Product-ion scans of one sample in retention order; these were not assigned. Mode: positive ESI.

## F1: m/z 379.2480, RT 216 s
177.1133 38
206.1180 45
240.1146 56
251.0739 62
262.1320 48
265.1681 44
290.1012 36
337.1689 43
359.1763 100
359.2036 42

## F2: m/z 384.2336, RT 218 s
178.1232 22
183.1491 87
184.1490 12
202.0796 11
205.1317 100
213.0906 14
264.9874 12
305.1422 11
359.6841 13
360.6830 11

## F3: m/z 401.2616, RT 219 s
177.1066 37
205.0867 40
217.0988 64
221.1161 37
233.0689 48
303.1298 42
349.1913 40
365.1516 40
381.2018 100
381.6962 60

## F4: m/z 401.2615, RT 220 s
249.1096 54
261.1388 66
277.1046 57
284.1377 41
287.1434 47
331.1989 53
348.6623 47
359.1768 44
381.1905 100
381.7029 40

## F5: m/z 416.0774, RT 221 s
180.9962 18
191.0647 77
231.0860 12
242.8902 15
281.0391 100
282.0454 23
283.0642 21
284.0971 14
305.9356 18
359.6812 11

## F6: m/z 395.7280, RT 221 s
209.0797 100
211.0642 88
250.8864 86
267.9407 80
290.1013 89
294.2734 84
300.9138 86
325.0208 78
335.0966 92
362.0013 86

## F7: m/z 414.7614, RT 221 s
191.0634 30
195.0849 11
201.1462 11
204.1107 11
239.1479 12
263.1534 12
281.0396 100
282.0431 15
283.0525 26
313.1950 11

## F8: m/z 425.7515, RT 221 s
178.1135 32
185.0868 33
218.1038 35
227.0782 34
284.1427 33
284.8439 32
293.1425 52
306.1440 37
322.0291 32
403.2111 100

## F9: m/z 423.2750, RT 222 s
196.0847 58
221.1380 57
241.0744 48
266.1638 50
285.1789 72
291.0682 54
299.0171 46
327.1930 46
391.1643 49
403.2031 100

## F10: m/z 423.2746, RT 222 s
177.1125 67
218.1017 44
239.1516 43
240.1070 100
277.0938 65
331.1728 44
391.1955 52
403.2112 94
403.7138 66
419.2231 41

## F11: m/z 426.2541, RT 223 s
177.1133 85
217.1039 83
218.0975 85
305.1552 61
331.1721 100
347.1680 58
375.2028 76
403.2000 73
403.7056 58
419.2404 64

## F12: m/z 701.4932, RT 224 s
354.0842 6
422.0967 5
442.1597 4
444.0234 5
457.2263 4
459.0133 6
473.9967 4
540.9623 5
592.9916 5
701.4944 100

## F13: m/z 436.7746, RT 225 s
177.1163 100
258.0004 95
290.1060 68
290.1321 77
297.0643 88
311.7030 68
342.0307 82
348.1609 77
356.1302 72
382.2104 79

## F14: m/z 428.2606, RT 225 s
193.0592 96
195.9903 67
213.1163 89
217.0483 67
241.1081 98
249.0596 70
259.0809 66
311.0946 92
373.1271 66
426.2270 100

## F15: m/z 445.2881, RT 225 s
173.1301 25
177.1137 74
186.1473 25
240.1136 32
261.1303 37
284.1389 21
320.9719 29
375.1937 21
383.2699 26
425.2240 100

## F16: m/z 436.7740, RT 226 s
195.1250 53
221.1392 43
249.9149 40
251.0907 47
272.0724 43
306.1524 62
319.1863 44
340.0057 69
424.9199 41
434.2877 100

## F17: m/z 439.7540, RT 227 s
156.9643 60
221.1418 100
229.1549 65
279.2203 74
299.1980 51
304.1059 56
329.1990 62
347.7304 53
375.1971 66
383.2376 52

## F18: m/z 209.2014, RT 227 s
209.2032 100
209.2383 14

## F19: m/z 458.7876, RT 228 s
218.9856 58
239.1475 84
240.1150 93
245.0269 65
272.0726 57
295.0112 56
321.1259 70
349.1893 74
393.2021 100
406.0780 85

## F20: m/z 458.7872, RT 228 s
177.1113 100
194.1396 44
223.0505 47
376.1984 34
392.1984 30
419.2532 36
425.3086 31
433.1163 29
439.2599 35
457.2367 64

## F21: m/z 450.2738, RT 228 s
215.1377 85
243.1187 80
267.0568 65
277.9474 66
283.0966 86
316.9413 65
326.0292 65
436.2178 77
447.2354 91
447.7348 100

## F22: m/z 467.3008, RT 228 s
175.0945 61
177.1080 85
221.1381 46
239.1548 72
262.1317 47
315.1684 63
331.1692 68
349.1792 57
438.2426 47
447.2391 100

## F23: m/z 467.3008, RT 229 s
177.1141 100
221.1365 40
243.1201 34
265.1643 45
277.0962 74
281.1732 47
349.1871 38
391.1946 36
447.2370 76
463.2533 53

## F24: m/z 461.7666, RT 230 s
266.1196 83
273.1047 86
297.9050 77
303.1270 87
307.1824 80
320.1902 77
329.1369 77
349.8908 80
373.6993 100
413.1175 85

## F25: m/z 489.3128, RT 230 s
233.0679 74
239.1419 77
250.9303 83
278.9531 88
323.9423 100
328.1648 74
331.0042 76
339.9492 95
391.7325 84
487.3146 74

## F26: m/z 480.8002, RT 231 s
177.1119 100
199.1244 88
217.1153 79
221.1323 86
222.1345 55
239.1494 78
284.1825 55
391.1806 90
397.4724 53
462.9909 55

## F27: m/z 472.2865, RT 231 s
177.1117 39
221.1359 42
223.1089 45
267.0755 47
331.1625 42
425.7309 40
461.2302 51
469.2444 100
469.7480 97
470.2495 45

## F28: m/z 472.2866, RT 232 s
177.1129 64
247.0785 52
308.1015 57
310.1485 51
321.1385 49
333.1385 50
347.1633 44
410.1519 47
450.2348 50
469.2446 100

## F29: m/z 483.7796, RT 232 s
177.1206 53
199.0945 81
239.1259 56
261.1366 53
287.1429 95
309.1916 58
339.2199 99
352.1550 56
375.2015 100
420.2277 65

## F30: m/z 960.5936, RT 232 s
219.1178 39
221.1400 100
260.8162 36
269.1347 37
278.0495 36
287.1472 43
353.2175 51
389.1207 38
943.5724 45
958.0015 48

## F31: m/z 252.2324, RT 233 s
173.0759 28
182.0756 18
187.1144 23
196.0639 37
199.0760 100
210.0687 20
212.0964 23
227.0739 73
234.9632 20
237.0544 25

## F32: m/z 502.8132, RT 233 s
166.0833 30
177.1131 100
199.1209 32
245.1400 30
276.1237 24
347.1642 30
349.1742 41
378.9780 27
379.1401 27
501.2595 28

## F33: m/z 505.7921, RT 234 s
243.1273 43
261.1280 64
284.1671 41
285.1859 59
305.1671 45
331.1714 100
347.1684 51
391.1913 73
464.2523 41
487.3779 50

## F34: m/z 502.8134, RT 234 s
177.1134 100
210.0946 70
251.1926 60
253.1338 50
323.2324 48
331.1673 65
347.1626 73
375.1976 52
393.2091 58
405.4759 51

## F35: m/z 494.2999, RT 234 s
197.1233 88
287.1412 86
314.1681 56
349.2163 42
354.9512 43
425.1223 42
444.1431 40
479.2484 39
491.2608 100
492.2630 67

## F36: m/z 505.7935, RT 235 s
221.1420 98
285.1032 82
323.0101 86
343.1243 100
353.2114 83
369.2637 85
397.0203 85
442.4855 86
463.2532 95
481.2584 86

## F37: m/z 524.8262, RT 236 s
177.1114 100
255.0683 54
261.1265 46
330.1612 44
343.0495 46
366.9269 48
453.5134 47
470.7914 48
487.0362 47
523.2776 50

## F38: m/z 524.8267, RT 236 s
177.1148 100
181.0980 27
189.0680 26
203.1326 35
240.1409 26
265.1620 44
305.1628 47
332.1021 26
349.1820 34
437.2354 37

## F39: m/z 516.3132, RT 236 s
177.1100 69
188.1101 20
231.0457 20
327.2057 22
339.2326 22
356.9218 22
472.8049 23
513.2676 57
513.7768 100
514.2726 25

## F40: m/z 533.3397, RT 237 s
177.1143 69
179.1318 26
221.1359 100
239.1541 40
243.1173 27
347.1613 32
479.2426 37
507.2792 33
523.2682 58
525.2812 33

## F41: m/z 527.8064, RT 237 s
177.1147 100
286.0672 53
305.1728 56
316.2093 53
327.1989 68
347.1683 61
351.0452 52
364.9899 58
473.8812 59
523.2676 67

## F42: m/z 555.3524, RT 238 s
177.1073 68
221.1368 100
239.1470 60
265.1620 57
347.1671 64
388.9087 80
408.9033 43
435.2240 47
481.2696 66
535.8026 61

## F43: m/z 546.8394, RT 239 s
177.1141 100
221.1381 31
223.1573 16
239.1528 18
327.2095 21
345.0656 16
435.2255 25
463.2469 27
507.2810 17
545.2890 20

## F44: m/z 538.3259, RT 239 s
177.1160 22
195.1185 21
219.1444 25
236.1757 21
437.2370 26
465.0131 18
479.0078 18
535.2868 100
535.7921 26
536.2897 30

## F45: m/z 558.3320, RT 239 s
199.1258 51
239.1490 54
305.1560 49
331.1713 72
375.1988 60
391.1867 54
393.2085 74
419.2184 54
463.2546 49
535.2820 100

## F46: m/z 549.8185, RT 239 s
177.1125 100
199.1288 61
221.1394 49
253.1364 50
260.9975 63
423.1139 47
435.2178 94
463.2467 53
503.2569 53
525.3013 93

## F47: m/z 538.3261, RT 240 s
188.1046 23
204.8986 23
266.1298 22
336.1323 23
412.0347 22
445.0913 22
451.9838 25
485.2672 26
535.2960 22
535.7936 100

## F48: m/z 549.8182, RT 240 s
177.1149 95
239.1409 46
304.1534 47
328.2141 45
375.1960 69
375.9433 43
419.2250 100
434.9511 44
439.2524 45
523.2797 53

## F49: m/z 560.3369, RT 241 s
177.1232 24
243.1221 24
425.1056 22
523.2695 22
526.2987 21
557.2030 22
557.3030 85
557.8154 48
558.3021 100
558.8011 32

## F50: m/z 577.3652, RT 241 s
166.0880 37
177.1136 73
199.1255 30
219.1277 28
221.1370 100
283.1708 28
309.1871 35
391.1920 43
525.2898 44
569.3118 30

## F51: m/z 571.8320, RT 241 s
177.1138 70
221.1349 93
239.1458 60
287.1464 57
305.1553 58
421.2364 55
479.2417 80
523.2769 100
567.3053 93
569.3176 82

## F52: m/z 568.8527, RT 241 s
177.1137 82
199.1258 52
221.1399 100
245.1364 32
264.1584 34
265.1653 49
307.1676 43
309.1917 31
365.0213 32
397.2372 62

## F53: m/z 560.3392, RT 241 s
177.1103 52
219.1272 45
315.0856 43
336.8709 57
337.1175 46
339.0320 38
425.7098 49
557.2925 92
557.8094 42
558.3067 100

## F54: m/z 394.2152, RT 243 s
174.0726 63
196.0837 56
218.1058 85
250.0622 53
278.0982 55
284.1409 100
303.1094 63
307.0942 52
325.0241 72
325.1493 65

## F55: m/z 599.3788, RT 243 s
177.1124 100
188.1044 73
195.1217 25
199.1282 42
221.1421 71
265.1651 46
354.1357 28
375.2010 40
435.2152 25
569.3044 27

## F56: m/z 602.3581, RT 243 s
177.1131 99
188.1015 57
221.1403 100
285.1090 44
336.1172 56
354.1268 55
419.2271 69
425.2016 41
507.2735 63
595.3384 52

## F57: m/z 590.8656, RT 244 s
177.1125 73
199.1272 88
219.1179 100
221.1386 63
327.1985 58
337.1078 40
347.2029 43
353.2137 38
567.2925 50
569.3093 55

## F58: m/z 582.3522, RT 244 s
177.1086 59
221.1331 37
290.1333 38
309.1868 52
371.1973 37
428.7244 37
459.8954 41
579.3149 100
579.8191 56
580.3215 67

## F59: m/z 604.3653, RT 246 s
177.1161 39
256.1326 53
336.1157 49
354.1268 100
355.1342 30
372.1428 58
389.1676 35
472.2068 38
601.3326 40
601.8213 32

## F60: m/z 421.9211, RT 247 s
210.1154 94
220.1317 80
243.1190 83
305.1510 87
306.1548 100
321.1198 67
394.2202 61

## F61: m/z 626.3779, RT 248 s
188.1031 50
221.1350 47
238.1141 31
265.1673 31
325.2294 29
369.1904 29
543.5928 28
623.3405 100
623.8392 88
624.2809 56

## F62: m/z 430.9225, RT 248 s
177.1165 59
196.0864 52
211.1036 65
221.1299 53
233.1223 62
261.1364 87
373.1133 58
394.2057 81
416.2178 55
425.2235 100

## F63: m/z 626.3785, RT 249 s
262.1334 97
283.1840 79
388.2690 76
402.0648 76
425.0509 100
490.9836 72
494.1207 67
500.0976 93
555.2211 69
623.8638 65

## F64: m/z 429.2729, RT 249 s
222.1128 69
241.9852 100
262.1218 65
284.1366 80
319.0824 82
321.1251 70
331.1740 70
335.1281 71
349.9514 60
405.2055 84

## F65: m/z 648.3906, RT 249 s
168.1119 40
177.1129 54
203.1262 43
310.1957 38
463.2601 42
551.3016 35
567.2888 38
645.3533 100
645.8589 87
646.3483 57

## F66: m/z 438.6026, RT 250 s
177.1141 54
178.1156 82
179.1281 60
199.0959 65
199.1203 65
277.0990 78
305.1605 60
391.1983 100
393.2101 85
394.2188 63

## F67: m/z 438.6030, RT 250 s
256.9672 63
287.1541 62
294.0836 82
295.0242 60
321.1223 67
341.0386 65
343.2038 100
353.2631 64
392.1921 65
403.1638 71

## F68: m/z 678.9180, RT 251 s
177.1139 100
219.1209 24
221.1349 65
222.1416 21
265.1597 26
283.1851 31
307.1784 21
309.1891 44
485.2991 22
591.3582 22

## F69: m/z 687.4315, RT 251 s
177.1138 100
199.1291 15
210.1176 19
219.1207 13
221.1377 54
232.1330 19
267.1783 17
309.1891 13
327.2067 24
551.2921 11

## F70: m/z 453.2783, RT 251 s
177.1174 54
293.1434 54
307.1491 53
375.1985 45
393.2089 100
394.1993 55
414.1941 47
435.2220 50
437.2361 74
437.8947 83

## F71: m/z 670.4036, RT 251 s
177.1093 100
276.1568 61
465.2213 60
534.7820 63
538.7338 57
574.6035 56
654.8914 67
667.3547 80
667.8647 81
668.8862 55

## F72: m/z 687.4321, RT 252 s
177.1126 66
220.1380 28
221.1401 100
230.1534 34
239.1501 26
245.1360 27
309.1895 54
347.1649 23
353.2121 27
415.2602 25

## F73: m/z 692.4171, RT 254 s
177.1089 100
188.1055 82
221.1441 89
268.2613 58
423.2319 95
519.5942 86
520.2949 62
654.8581 64
657.3804 86
689.8716 97

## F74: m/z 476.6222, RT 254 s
177.1073 78
207.0478 100
208.1105 50
221.1329 71
344.1598 50
353.0401 44
384.6974 72
393.2071 65
402.1874 56
437.2341 98

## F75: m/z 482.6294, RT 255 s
182.0544 61
187.0791 56
199.0951 70
221.1383 64
287.1537 79
303.1488 71
309.1883 62
310.3305 59
435.2111 97
437.2346 100

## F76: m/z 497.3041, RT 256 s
177.1086 68
262.1269 44
277.0982 53
305.1582 43
375.1945 49
392.2416 43
393.2078 43
437.2382 75
479.2467 73
481.2614 100

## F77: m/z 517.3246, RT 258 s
221.1451 100
283.1765 49
306.1588 57
391.1923 51
393.2056 62
394.2150 52
437.2370 53
463.2401 56
481.2459 38
496.5953 41

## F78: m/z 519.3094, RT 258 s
177.1088 70
218.1086 50
221.1380 64
305.1573 83
427.2142 48
437.2345 77
481.2708 90
496.6033 100
502.7339 49
513.2821 72

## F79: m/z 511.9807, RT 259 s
204.0740 46
221.1366 100
327.2018 59
349.1790 87
393.2146 48
435.2336 48
437.1190 48
437.2418 93
480.2456 48
481.2615 53

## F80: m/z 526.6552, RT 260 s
177.1136 100
199.1256 59
283.1797 57
349.1840 83
393.2104 93
437.2404 64
441.2330 65
481.2571 99
482.2705 63
523.2778 53

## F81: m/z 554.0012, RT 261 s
166.0909 62
177.1161 100
188.1073 40
219.1228 43
221.1395 73
375.1969 39
481.2633 68
507.2802 47
525.2847 55

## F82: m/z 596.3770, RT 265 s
177.1131 100
188.1009 39
210.1171 56
221.1353 77
327.2072 52
419.2261 39
481.2622 58
523.2667 36
525.2783 83
569.3195 49

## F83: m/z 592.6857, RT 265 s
177.1137 100
210.7802 19
221.1373 38
223.1552 19
228.0694 22
305.1609 23
318.9288 19
418.0135 21
463.2447 21
569.3148 21

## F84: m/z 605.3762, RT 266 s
175.0886 31
177.1128 100
219.1255 36
221.1363 31
243.1493 25
393.2069 30
437.2368 28
526.2853 39
601.9990 61
603.3507 25

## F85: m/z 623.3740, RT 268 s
181.0614 58
201.1111 77
221.1299 78
393.1988 100
397.2522 64
419.2239 68
487.3099 90
490.1561 55
526.2927 71
591.5475 65

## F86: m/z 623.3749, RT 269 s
196.0922 54
205.1351 47
221.1359 100
283.1756 47
364.0205 59
371.2209 64
384.1740 47
395.9620 52
598.3170 51
607.6392 50

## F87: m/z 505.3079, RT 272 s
201.1129 39
221.1350 99
265.1657 33
305.1528 38
325.9379 30
349.1819 35
393.2142 40
432.2272 30
437.2338 56
481.2626 100

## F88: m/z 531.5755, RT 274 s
199.0964 28
243.1177 32
309.1889 31
437.2367 56
446.2232 28
479.2440 29
481.2623 100
482.2713 29
525.2872 47
526.2943 48

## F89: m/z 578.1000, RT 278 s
177.1131 100
179.0276 36
221.1355 41
309.1903 44
375.1995 49
393.2025 51
419.2193 43
437.2382 53
481.2647 89
525.2963 46

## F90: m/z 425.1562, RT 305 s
192.0918 17
198.9534 18
251.1285 10
267.0874 10
278.9945 14
309.0677 10
333.0656 9
339.0630 10
354.2523 11
425.1535 100

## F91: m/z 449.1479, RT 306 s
175.0146 4
225.1976 8
227.0459 4
260.9923 2
337.0222 100
338.0239 15
393.0858 59
394.0863 7
433.9657 2
446.3227 3

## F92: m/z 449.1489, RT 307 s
204.0676 3
260.9869 5
303.0496 3
327.6512 3
337.0236 100
338.0225 11
339.0242 4
357.0538 3
393.0861 52
394.0822 5

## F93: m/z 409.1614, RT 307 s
206.0876 7
260.1753 7
263.0739 9
264.0888 8
279.0850 10
327.2101 6
357.1765 7
371.0471 10
407.2278 7
409.1602 100

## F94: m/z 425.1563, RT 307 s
233.0279 74
252.0773 100
265.1367 72
352.2179 82
362.9881 72
372.2401 87
376.2275 83
384.2162 96
407.1423 89
423.2709 92

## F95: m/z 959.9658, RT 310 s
205.1591 13
215.1832 11
218.2006 10
245.1848 15
405.3500 18
423.3637 100
424.3676 24
441.3723 87
442.3790 17
581.3788 13

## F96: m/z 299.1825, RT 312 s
177.0121 7
181.0245 7
196.2091 26
206.1519 7
228.1032 5
228.2278 9
240.0743 8
242.2126 100
253.1978 7
279.2406 7

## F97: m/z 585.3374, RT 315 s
202.1053 50
216.1236 89
217.1233 27
324.2160 48
325.2125 11
350.2289 13
371.2190 100
372.2299 24
481.0815 27
585.3346 16

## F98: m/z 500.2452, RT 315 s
203.1808 12
279.0347 9
335.0287 18
407.0745 9
423.3582 8
425.0876 14
426.1039 13
481.0891 100
482.0792 8
500.2437 11

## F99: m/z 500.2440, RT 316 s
249.0985 28
269.1728 33
275.0038 20
280.0620 27
336.0254 20
425.0957 22
426.1036 19
481.0839 100
482.0892 41
498.3326 24

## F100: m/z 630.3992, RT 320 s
198.2218 100
199.2254 13
244.2270 36
245.2296 4
267.1245 5
387.1821 2

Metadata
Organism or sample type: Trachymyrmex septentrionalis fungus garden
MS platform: maXis
This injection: extract: dichloromethane/methanol; method: C18 reversed phase, ESI, maXis Q-TOF; material: fungus garden
Title: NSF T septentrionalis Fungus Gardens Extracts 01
